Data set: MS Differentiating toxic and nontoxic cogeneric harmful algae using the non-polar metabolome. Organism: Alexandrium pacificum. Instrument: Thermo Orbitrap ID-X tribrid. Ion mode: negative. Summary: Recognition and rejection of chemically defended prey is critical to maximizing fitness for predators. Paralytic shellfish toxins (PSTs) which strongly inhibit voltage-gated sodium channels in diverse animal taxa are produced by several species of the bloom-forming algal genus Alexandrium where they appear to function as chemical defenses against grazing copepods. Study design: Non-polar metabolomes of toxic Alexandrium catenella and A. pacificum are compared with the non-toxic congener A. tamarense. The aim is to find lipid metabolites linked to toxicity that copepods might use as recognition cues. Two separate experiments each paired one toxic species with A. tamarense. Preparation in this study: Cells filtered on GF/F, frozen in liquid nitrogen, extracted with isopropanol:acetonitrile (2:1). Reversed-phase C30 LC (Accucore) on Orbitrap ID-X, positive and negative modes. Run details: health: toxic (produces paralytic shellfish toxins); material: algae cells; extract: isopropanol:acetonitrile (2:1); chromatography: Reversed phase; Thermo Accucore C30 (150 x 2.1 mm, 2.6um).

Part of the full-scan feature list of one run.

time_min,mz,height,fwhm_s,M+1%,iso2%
3.44,533.389,1.7e5,4,-,-
3.44,168.836,1.6e5,3,-,-
3.44,672.488,1.3e5,4,-,-
3.44,1023.893,1.3e5,4,-,-
3.44,204.989,1.2e5,11,-,-
3.44,1079.286,1.1e5,6,-,-
3.44,634.424,1.1e5,4,51,-
3.44,172.830,1.1e5,5,-,-
3.45,813.516,4.9e5,6,62,15
3.45,579.535,4.0e5,3,36,-
3.45,493.427,2.8e5,3,-,-
3.45,650.500,2.4e5,4,-,-
3.45,195.811,1.8e5,2,-,-
3.45,197.808,1.8e5,3,-,-
3.45,545.422,1.6e5,7,-,-
3.45,913.569,1.2e5,4,-,-
3.45,769.562,1.2e5,3,59,-
3.45,696.453,1.2e5,2,-,-
3.45,593.478,1.2e5,4,-,-
3.46,697.449,5.0e5,3,43,-
3.46,577.520,4.2e5,4,53,-
3.46,869.542,3.5e5,3,65,-
3.46,653.442,2.4e5,3,-,-
3.46,609.546,2.1e5,3,-,-
3.46,625.468,1.2e5,3,-,-
3.46,1001.550,1.1e5,2,95,-
3.47,628.461,4.5e5,7,-,-
3.47,1632.005,4.1e5,3,117,58
3.47,1618.054,3.5e5,3,70,56
3.47,677.442,3.0e5,3,-,-
3.47,686.500,2.1e5,3,-,-
3.47,1064.536,2.1e5,7,71,-
3.47,687.503,1.6e5,3,-,-
3.47,1614.027,1.3e5,3,105,-
3.47,499.380,1.0e5,4,-,-
3.48,640.461,3.5e5,7,-,-
3.48,771.546,1.6e5,4,-,-
3.48,1145.683,1.5e5,3,84,-
3.48,809.490,1.3e5,4,-,-
3.48,805.503,1.2e5,4,-,-
3.49,1553.956,2.3e5,4,96,67
3.49,682.526,1.5e5,4,-,-
3.49,759.491,1.5e5,4,-,-
3.50,865.409,2.7e5,4,44,-
3.50,721.450,1.9e5,6,-,-
3.50,231.932,1.5e5,10,-,-
3.50,730.475,5.6e5,5,45,-
3.50,1600.045,3.1e5,4,83,58
3.50,813.481,2.3e5,5,-,-
3.50,1632.071,2.0e5,4,76,55
3.50,641.465,1.7e5,6,-,-
3.50,835.477,1.4e5,6,-,-
3.50,774.516,1.0e5,6,-,-
3.51,173.436,2.1e5,8,-,-
3.51,763.467,1.1e5,8,-,-
3.51,1513.996,1.0e5,3,91,-
3.52,1366.976,7.2e5,4,106,51
3.52,849.585,2.3e5,5,46,-
3.52,173.435,2.0e5,8,-,-
3.52,809.509,1.7e5,4,-,-
3.52,999.498,1.4e5,3,62,-
3.53,705.471,6.9e5,4,32,11
3.53,1386.981,3.2e5,3,108,-
3.53,629.465,2.1e5,7,-,-
3.53,714.478,2.0e5,3,47,-
3.53,770.496,1.6e5,5,-,-
3.53,586.469,1.4e5,3,-,-
3.54,819.527,7.2e5,4,57,17
3.54,877.580,5.5e5,4,51,20
3.54,780.472,3.6e5,3,56,-
3.54,744.514,3.4e5,4,-,-
3.54,620.489,2.9e5,7,37,-
3.54,891.530,1.3e5,3,-,-
3.54,1557.991,1.3e5,3,108,61
3.55,869.542,4.2e5,4,53,24
3.55,654.477,2.9e5,6,34,95
3.55,794.543,2.5e5,4,48,-
3.55,1495.059,1.7e5,3,83,52
3.55,839.532,1.7e5,4,45,-
3.55,1625.101,1.5e5,3,135,-
3.55,861.585,1.1e5,5,-,-
3.56,734.483,5.0e5,3,46,-
3.57,467.422,2.3e5,4,37,-
3.57,1506.108,1.1e5,3,90,-
3.58,766.524,1.7e5,4,-,-
3.58,1504.150,1.3e5,3,95,-
3.58,1764.236,1.2e5,3,114,40
3.58,469.030,1.2e5,17,-,-
3.58,764.545,1.1e5,4,49,-
3.59,972.603,2.8e5,4,60,23
3.59,1634.192,2.7e5,4,115,63
3.59,842.562,2.6e5,5,59,-
3.59,951.235,2.5e5,4,84,41
3.59,894.587,1.7e5,4,48,-
3.60,984.599,2.3e5,4,36,-
3.60,1725.199,1.6e5,4,109,56
3.60,1595.157,1.5e5,4,100,76
3.61,653.442,3.2e5,3,41,-
3.61,633.429,2.6e5,6,-,-
3.61,551.469,1.8e5,7,43,-
3.61,595.505,1.1e5,7,43,-
3.61,728.519,1.1e5,9,-,-
3.62,521.495,3.2e5,7,-,-
3.62,697.449,4.3e5,5,46,-
3.62,837.498,2.3e5,4,51,-
3.63,701.500,3.9e5,13,51,-
3.63,660.461,2.6e5,6,44,-
3.63,1617.140,1.9e5,4,115,62
3.63,691.479,1.5e5,4,33,-
3.63,1732.168,1.5e5,5,127,56
3.63,759.482,1.5e5,5,42,-
3.63,905.544,1.2e5,4,-,-
3.63,231.932,1.2e5,9,-,-
3.63,696.452,1.0e5,6,-,-
3.64,864.546,3.1e5,5,-,-
3.64,804.584,2.8e5,4,50,-
3.64,669.495,2.3e5,9,39,-
3.64,794.498,2.2e5,6,-,-
3.64,499.431,1.9e5,6,-,-
3.64,653.500,1.9e5,7,-,-
3.64,522.498,1.2e5,4,52,-
3.64,634.432,1.2e5,5,-,-
3.64,751.573,1.0e5,5,-,-
3.64,789.530,1.0e5,6,-,-
3.65,551.506,5.7e5,4,36,-
3.65,917.546,5.2e5,4,56,-
3.65,679.458,4.0e5,4,61,-
3.65,732.482,3.7e5,6,-,-
3.65,696.542,2.9e5,4,37,-
3.65,815.532,2.2e5,4,47,-
3.65,647.453,2.1e5,4,-,-
3.65,849.584,1.9e5,3,-,-
3.65,727.516,1.7e5,9,-,-
3.65,571.436,1.7e5,3,-,-
3.65,523.511,1.5e5,5,-,-
3.65,591.535,1.5e5,4,53,-
3.65,999.498,1.4e5,6,72,-
3.65,920.561,1.4e5,3,-,-
3.65,1259.702,1.1e5,5,98,-
3.65,659.445,1.0e5,5,-,-
3.66,743.511,6.7e5,14,-,-
3.66,867.530,6.3e5,5,53,-
3.66,933.567,6.1e5,6,43,16
3.66,1017.577,3.8e5,4,60,18
3.66,722.469,3.3e5,4,-,-
3.66,786.530,3.1e5,5,45,30
3.66,719.511,2.5e5,6,29,-
3.66,662.500,2.3e5,4,43,-
3.66,345.104,2.0e5,11,-,-
3.66,439.416,1.8e5,11,-,-
3.66,869.558,1.7e5,9,44,-
3.66,547.438,1.7e5,3,-,-
3.66,637.468,1.6e5,5,38,-
3.66,595.530,1.6e5,7,44,-
3.66,705.371,1.5e5,5,-,-
3.66,670.433,1.3e5,3,-,-
3.66,669.429,1.1e5,3,-,-
3.67,635.562,4.9e5,7,49,-
3.67,299.099,4.2e5,10,-,-
3.67,712.516,3.9e5,4,42,-
3.67,618.423,2.7e5,4,-,-
3.67,861.546,2.3e5,4,43,-
3.67,521.459,1.8e5,9,-,-
3.67,609.546,1.7e5,7,35,-
3.67,693.604,1.3e5,9,56,-
3.67,423.007,1.3e5,16,-,-
3.67,607.530,1.2e5,5,-,-
3.68,621.521,4.9e5,7,46,-
3.68,455.422,2.7e5,4,33,-
3.68,735.465,2.0e5,4,58,-
3.68,910.536,1.9e5,6,65,-
3.68,919.558,1.9e5,5,-,-
3.68,433.263,1.5e5,4,-,-
3.68,425.400,1.1e5,13,-,-
3.68,1001.555,1.1e5,4,-,-
3.69,293.176,2.9e5,9,-,-
3.69,897.589,2.6e5,4,53,-
3.69,643.494,2.4e5,4,-,-
3.69,817.515,1.9e5,4,-,-
3.69,865.514,1.7e5,4,55,-
3.69,733.487,1.6e5,10,-,-
3.69,913.497,1.5e5,4,74,-
3.69,481.427,1.4e5,8,-,-
3.69,850.588,1.4e5,5,-,-
3.69,549.454,1.3e5,5,-,-
3.70,758.498,6.5e5,4,46,-
3.70,746.469,6.3e5,4,-,-
3.70,1093.302,4.6e5,3,38,-
3.70,823.569,3.2e5,4,38,-
3.70,159.975,2.7e5,7,-,-
3.70,1361.918,2.4e5,3,72,-
3.70,720.448,2.3e5,4,49,-
3.70,621.546,2.1e5,8,-,-
3.70,969.756,1.7e5,3,78,-
3.70,729.471,1.5e5,6,45,-
3.70,811.498,1.4e5,4,45,-
3.70,796.513,1.3e5,4,66,-
3.70,795.524,1.2e5,8,-,-
3.70,1026.599,1.1e5,3,-,-
3.70,902.637,1.1e5,10,-,-
